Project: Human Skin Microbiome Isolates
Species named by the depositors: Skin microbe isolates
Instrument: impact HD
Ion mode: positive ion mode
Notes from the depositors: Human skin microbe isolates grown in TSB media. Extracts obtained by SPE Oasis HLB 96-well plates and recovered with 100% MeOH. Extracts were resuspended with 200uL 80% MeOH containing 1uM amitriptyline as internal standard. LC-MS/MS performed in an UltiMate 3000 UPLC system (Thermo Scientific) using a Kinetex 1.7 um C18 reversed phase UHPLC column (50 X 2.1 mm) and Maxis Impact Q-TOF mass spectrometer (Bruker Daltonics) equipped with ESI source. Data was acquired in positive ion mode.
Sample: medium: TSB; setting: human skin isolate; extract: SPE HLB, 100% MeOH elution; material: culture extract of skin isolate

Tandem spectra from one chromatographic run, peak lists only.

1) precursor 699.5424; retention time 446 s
#mass/charge,norm. int.
95.0512,101
123.0873,100
127.0106,91
311.2840,999
312.2848,266
313.2628,322
314.2625,106
369.2529,411
370.2606,100
696.6559,150

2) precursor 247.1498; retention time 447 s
#mass/charge,norm. int.
70.0289,26
83.0246,40
98.0261,46
107.0283,135
120.0519,46
124.0566,999
125.0596,57
148.0601,271
154.0484,76
165.0872,61

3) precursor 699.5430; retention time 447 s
#mass/charge,norm. int.
127.0109,53
311.2817,999
312.2885,233
313.2609,147
314.2687,56
341.2576,82
369.2554,160
370.2553,96
696.6568,175
697.6537,85

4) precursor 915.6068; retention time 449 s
#mass/charge,norm. int.
370.2679,5
753.5531,13
913.5916,21
915.6082,999

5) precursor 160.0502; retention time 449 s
#mass/charge,norm. int.
115.0230,207
117.0260,188
130.0362,999
131.0418,71
132.0517,301
142.0410,35
143.0449,240
160.0508,514

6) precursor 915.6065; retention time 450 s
#mass/charge,norm. int.
753.5583,19
913.5956,8
915.6067,999

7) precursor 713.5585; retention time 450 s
#mass/charge,norm. int.
108.9953,137
109.0697,111
123.0866,166
127.0097,135
194.9819,123
299.2447,212
327.2792,740
328.2798,233
369.2546,999
370.2600,219

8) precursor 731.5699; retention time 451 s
#mass/charge,norm. int.
84.9927,172
108.9963,189
127.0096,308
137.1048,178
145.0226,487
225.2032,174
327.2784,263
369.2552,999
370.2586,332
387.2650,411

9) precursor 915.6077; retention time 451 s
#mass/charge,norm. int.
753.5534,21
754.5527,6
915.6067,999

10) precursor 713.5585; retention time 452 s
#mass/charge,norm. int.
95.0513,144
108.9967,209
109.0698,180
127.0080,152
137.1041,146
327.2777,840
328.2835,163
355.2731,169
369.2534,999
370.2575,276

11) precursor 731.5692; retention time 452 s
#mass/charge,norm. int.
108.9968,197
123.0867,200
127.0094,253
145.0228,580
207.1899,211
225.2023,221
327.2774,238
369.2545,999
370.2571,275
387.2654,374

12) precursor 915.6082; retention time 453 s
#mass/charge,norm. int.
753.5485,24
754.5539,11
755.5565,6
913.5869,5
915.6078,999
